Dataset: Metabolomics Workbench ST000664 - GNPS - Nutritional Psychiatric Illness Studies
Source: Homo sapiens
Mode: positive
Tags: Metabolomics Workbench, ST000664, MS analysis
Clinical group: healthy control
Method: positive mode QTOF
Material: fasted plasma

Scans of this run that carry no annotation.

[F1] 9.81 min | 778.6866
m/z       INTENSITY
473.327   9
479.410   9
505.420   10
507.438   15
521.456   9
535.474   8
577.517   20
743.620   35
761.631   9
778.682   100

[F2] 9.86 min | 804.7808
m/z       INTENSITY
505.422   17
507.442   9
522.521   40
533.457   14
540.534   14
547.469   15
575.503   14
603.531   30
786.774   14
804.772   100

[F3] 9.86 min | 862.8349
m/z       INTENSITY
549.484   4
563.463   4
575.502   100
577.515   9
603.532   65
845.722   6
862.829   29

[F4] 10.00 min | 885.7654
m/z       INTENSITY
59.063    25
882.820   1
882.902   3
885.756   100

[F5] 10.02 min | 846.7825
m/z       INTENSITY
547.469   53
548.476   83
549.479   100
550.490   48
573.481   52
574.491   58
575.493   73
600.506   49
601.510   67
829.718   72

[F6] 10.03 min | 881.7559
m/z       INTENSITY
135.117   5
149.132   6
177.163   4
197.081   100
198.084   19
237.112   9
782.614   5
846.678   9
864.694   97
875.706   7

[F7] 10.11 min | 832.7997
m/z       INTENSITY
533.455   40
535.472   100
537.485   29
547.470   23
550.554   18
559.471   48
561.487   84
573.487   84
575.502   74
815.709   20

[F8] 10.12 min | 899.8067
m/z       INTENSITY
59.063    11
598.489   26
599.495   59
600.501   82
601.510   84
602.514   93
603.524   55
604.527   45
864.743   12
882.752   100

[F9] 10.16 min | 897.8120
m/z       INTENSITY
575.503   19
576.508   32
597.488   41
598.492   78
599.504   59
600.506   100
601.519   44
602.522   83
624.507   14
880.747   99

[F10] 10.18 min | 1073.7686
m/z       INTENSITY
116.969   4
195.036   81
879.719   3
1073.761  100

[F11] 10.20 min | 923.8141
m/z       INTENSITY
575.504   36
576.507   60
601.519   40
602.522   72
624.507   36
625.518   36
626.523   76
649.518   22
650.523   54
906.763   100

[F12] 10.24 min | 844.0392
m/z       INTENSITY
184.070   25
544.542   100
545.458   16
546.574   23
571.467   19
573.486   17
601.509   17
785.593   17
786.625   18
826.793   41

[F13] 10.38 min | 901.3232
m/z       INTENSITY
579.526   18
596.857   47
597.863   25
600.506   29
601.510   48
602.521   36
603.526   37
612.883   25
883.758   29
901.316   100

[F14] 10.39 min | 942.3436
m/z       INTENSITY
59.063    22
575.505   6
601.519   5
631.559   13
643.531   6
906.846   7
925.764   6
925.799   23
925.850   14
942.335   100

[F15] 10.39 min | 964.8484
m/z       INTENSITY
59.062    30
116.107   6
603.533   10
879.739   100
882.759   11
904.701   26
905.654   8
906.759   5
947.791   6
961.713   7

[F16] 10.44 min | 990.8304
m/z       INTENSITY
59.063    14
116.107   24
134.118   15
905.741   31
905.762   39
905.790   15
929.735   20
930.713   100
930.758   18
931.687   38

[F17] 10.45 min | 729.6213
m/z       INTENSITY
59.062    39
184.075   2
729.619   100

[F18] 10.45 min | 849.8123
m/z       INTENSITY
549.487   40
550.491   65
551.503   28
552.506   51
575.503   64
576.506   100
577.518   23
578.521   48
603.535   6
604.538   15

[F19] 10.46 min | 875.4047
m/z       INTENSITY
575.501   97
576.505   56
577.516   82
578.520   52
601.517   100
602.521   58
603.534   14
604.536   12
857.757   9
858.761   18

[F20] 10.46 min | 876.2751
m/z       INTENSITY
575.503   51
576.506   95
577.516   56
578.521   83
579.525   13
601.519   46
602.522   100
603.528   22
604.537   12
858.761   14

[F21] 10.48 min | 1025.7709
m/z       INTENSITY
116.968   4
195.036   100
875.789   3
879.732   3
930.756   4
1025.769  91

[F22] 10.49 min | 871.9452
m/z       INTENSITY
250.250   16
572.575   100
573.483   17
574.482   14
574.589   31
598.497   13
598.576   12
813.668   11
854.742   17
854.828   30

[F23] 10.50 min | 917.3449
m/z       INTENSITY
611.879   18
612.884   100
613.891   76
614.895   11
917.342   90

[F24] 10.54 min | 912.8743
m/z       INTENSITY
264.268   14
591.531   37
608.859   19
609.865   20
610.873   17
613.517   14
614.622   16
630.617   12
894.861   100
895.771   13

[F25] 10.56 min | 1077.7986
m/z       INTENSITY
116.968   4
195.036   96
1077.802  100

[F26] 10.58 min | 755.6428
m/z       INTENSITY
59.063    22
369.356   1
468.408   1
670.569   10
695.579   3
696.580   7
738.559   5
755.641   100

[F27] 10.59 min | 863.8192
m/z       INTENSITY
563.503   53
564.507   100
566.521   13
576.506   17
577.516   15
578.523   32
589.518   24
590.522   46
603.534   17
604.538   43

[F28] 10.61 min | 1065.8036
m/z       INTENSITY
195.034   74
603.546   7
851.787   7
877.795   7
881.735   15
882.756   8
883.757   6
907.741   6
907.781   9
1065.799  100

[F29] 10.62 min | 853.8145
m/z       INTENSITY
551.501   9
552.504   36
553.508   59
554.512   41
577.516   9
578.521   51
579.524   100
580.527   81
836.766   3

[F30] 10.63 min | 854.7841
m/z       INTENSITY
552.508   6
553.509   12
554.511   16
555.513   9
577.517   1
578.523   8
579.525   23
580.525   28
581.531   18
854.796   100

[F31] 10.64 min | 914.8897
m/z       INTENSITY
264.268   11
591.534   12
601.519   36
603.534   11
614.621   17
615.532   58
617.549   40
632.636   12
896.878   100
897.793   18

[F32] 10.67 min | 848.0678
m/z       INTENSITY
548.502   40
549.469   19
549.496   56
550.471   16
551.502   39
574.592   19
575.498   100
577.507   19
577.530   19
603.539   26

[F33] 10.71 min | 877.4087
m/z       INTENSITY
575.499   3
576.504   3
577.518   100
578.522   86
603.534   60
604.538   62
860.775   4

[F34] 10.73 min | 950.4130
m/z       INTENSITY
612.891   2
613.892   23
614.892   2
644.947   3
645.947   49
646.948   5
950.407   100

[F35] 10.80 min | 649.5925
m/z       INTENSITY
81.072    2
243.207   2
347.297   2
355.341   1
361.309   11
369.351   18
373.307   5
387.329   2
537.454   1
649.588   100

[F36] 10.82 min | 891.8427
m/z       INTENSITY
577.518   10
578.519   19
590.522   5
591.533   49
592.537   100
603.534   24
604.537   52
617.549   8
618.552   22
874.788   4

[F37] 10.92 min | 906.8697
m/z       INTENSITY
577.519   25
578.522   12
579.526   12
603.533   13
604.539   47
605.545   72
606.554   78
607.558   100
632.569   12
633.578   30

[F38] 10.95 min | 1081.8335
m/z       INTENSITY
116.966   4
195.036   88
1081.835  100

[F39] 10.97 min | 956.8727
m/z       INTENSITY
601.522   10
603.533   3
629.550   5
631.564   3
633.584   2
655.568   3
657.581   16
659.598   12
939.835   6
956.863   100

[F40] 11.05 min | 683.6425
m/z       INTENSITY
59.063    67
195.033   7
341.019   7
429.082   7
579.545   10
579.841   6
610.401   6
666.449   8
666.476   6
683.637   100

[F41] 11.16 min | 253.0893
m/z       INTENSITY
59.063    40
116.968   74
134.979   5
195.037   100
253.090   9

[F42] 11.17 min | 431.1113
m/z       INTENSITY
116.968   15
134.977   3
195.035   68
237.082   100
431.108   8

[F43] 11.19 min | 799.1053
m/z       INTENSITY
217.017   56
411.046   100
587.061   4
605.075   36
799.105   25

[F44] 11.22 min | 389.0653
m/z       INTENSITY
116.968   25
134.978   4
195.036   100
371.053   19
389.062   7

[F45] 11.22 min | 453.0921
m/z       INTENSITY
217.017   36
259.064   100
453.092   31

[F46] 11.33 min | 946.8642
m/z       INTENSITY
369.353   5
577.523   6
605.551   2
645.568   2
647.597   13
648.575   2
649.590   25
673.615   10
675.626   5
946.869   100

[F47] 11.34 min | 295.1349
m/z       INTENSITY
116.968   51
134.978   6
195.036   94
237.083   100
295.136   4

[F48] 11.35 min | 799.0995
m/z       INTENSITY
217.017   69
411.047   100
605.076   31
799.101   16

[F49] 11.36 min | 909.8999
m/z       INTENSITY
607.566   56
608.570   100

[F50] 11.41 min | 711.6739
m/z       INTENSITY
59.063    39
369.347   7
370.370   4
439.341   3
467.396   3
596.537   3
613.520   3
651.326   4
651.858   2
711.675   100

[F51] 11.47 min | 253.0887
m/z       INTENSITY
59.062    43
116.968   66
134.978   6
195.036   100
253.090   12

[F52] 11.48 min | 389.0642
m/z       INTENSITY
116.968   25
134.978   4
195.036   100
371.055   21
389.064   7

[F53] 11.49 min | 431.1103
m/z       INTENSITY
116.968   16
195.036   72
237.083   100
431.115   11

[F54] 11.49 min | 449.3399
m/z       INTENSITY
59.063    95
195.030   17
196.041   5
238.998   4
255.086   7
255.121   4
329.198   5
389.183   7
431.279   8
449.337   100

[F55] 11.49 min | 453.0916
m/z       INTENSITY
217.018   28
259.064   100
453.094   30

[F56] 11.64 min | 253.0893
m/z       INTENSITY
59.062    47
116.968   73
134.978   6
195.036   100
253.088   11

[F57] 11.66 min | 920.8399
m/z       INTENSITY
369.351   18
623.578   96
647.581   29
835.664   3
835.684   6
920.842   100

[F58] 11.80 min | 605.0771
m/z       INTENSITY
217.017   100
411.046   88
605.075   12

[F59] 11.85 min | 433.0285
m/z       INTENSITY
186.995   5
195.034   10
217.019   12
237.082   5
238.089   5
239.000   100
239.089   10
268.997   9
345.052   6
433.028   42

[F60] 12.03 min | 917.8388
m/z       INTENSITY
59.062    6
613.888   2
723.503   2
768.483   2
822.472   2
832.575   2
832.599   4
835.661   8
840.486   1
917.828   100

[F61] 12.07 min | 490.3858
m/z       INTENSITY
100.113   58
116.968   12
195.037   58
196.039   25
237.083   81
238.087   90
296.139   19
432.115   25
455.337   13
490.389   100

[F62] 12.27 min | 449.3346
m/z       INTENSITY
59.063    94
195.034   13
196.043   4
217.015   3
238.999   6
254.979   4
255.100   4
387.086   3
388.984   5
449.339   100

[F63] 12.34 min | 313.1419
m/z       INTENSITY
59.062    7
91.055    84
105.029   14
149.023   100
187.030   5
205.086   26
226.988   15
269.035   22
296.194   6
313.143   45

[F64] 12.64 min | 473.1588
m/z       INTENSITY
116.968   16
134.978   3
195.035   84
237.083   100
279.093   10
413.265   3
473.157   21

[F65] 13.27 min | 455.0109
m/z       INTENSITY
217.016   8
232.983   7
238.999   53
260.068   7
261.075   7
261.109   44
335.050   8
394.968   4
414.266   6
455.011   100

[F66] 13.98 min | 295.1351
m/z       INTENSITY
116.968   51
134.978   6
195.036   94
237.083   100
295.135   4

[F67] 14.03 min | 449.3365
m/z       INTENSITY
59.063    94
195.037   7
196.037   4
197.041   3
318.987   3
361.033   3
449.338   100

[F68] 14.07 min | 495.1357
m/z       INTENSITY
217.017   18
239.000   8
259.065   100
301.074   13
301.140   8
344.986   3
413.264   22
435.030   6
495.140   47

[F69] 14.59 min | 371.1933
m/z       INTENSITY
59.063    28
116.967   43
184.855   5
195.036   100
268.264   6
268.950   11
310.995   13
329.008   26
353.043   8
371.198   9

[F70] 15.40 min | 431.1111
m/z       INTENSITY
116.968   16
134.978   3
195.036   72
237.083   100
431.112   9

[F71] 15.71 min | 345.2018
m/z       INTENSITY
59.062    17
104.992   24
180.979   5
181.014   18
199.025   8
262.981   100
263.016   4
328.081   35
345.198   17

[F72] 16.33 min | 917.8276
m/z       INTENSITY
59.063    6
832.586   1
835.661   2
835.687   1
882.562   1
917.824   100

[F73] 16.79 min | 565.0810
m/z       INTENSITY
195.036   25
310.995   5
329.006   13
371.053   100
565.082   11

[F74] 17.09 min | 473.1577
m/z       INTENSITY
116.968   16
134.978   3
195.036   79
237.083   100
279.093   14
390.974   7
413.262   3
473.160   24

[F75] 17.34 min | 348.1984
m/z       INTENSITY
104.992   19
113.060   87
183.989   19
195.036   15
238.085   14
262.982   100
276.895   33
294.910   17
313.273   39
331.287   22

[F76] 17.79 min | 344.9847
m/z       INTENSITY
104.992   26
180.978   5
181.014   8
199.026   4
262.981   100
328.082   6
344.984   81

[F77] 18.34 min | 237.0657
m/z       INTENSITY
88.937    5
98.975    48
114.952   5
116.968   100
134.978   10
158.996   27
159.032   11
177.006   4
195.035   96
219.053   5
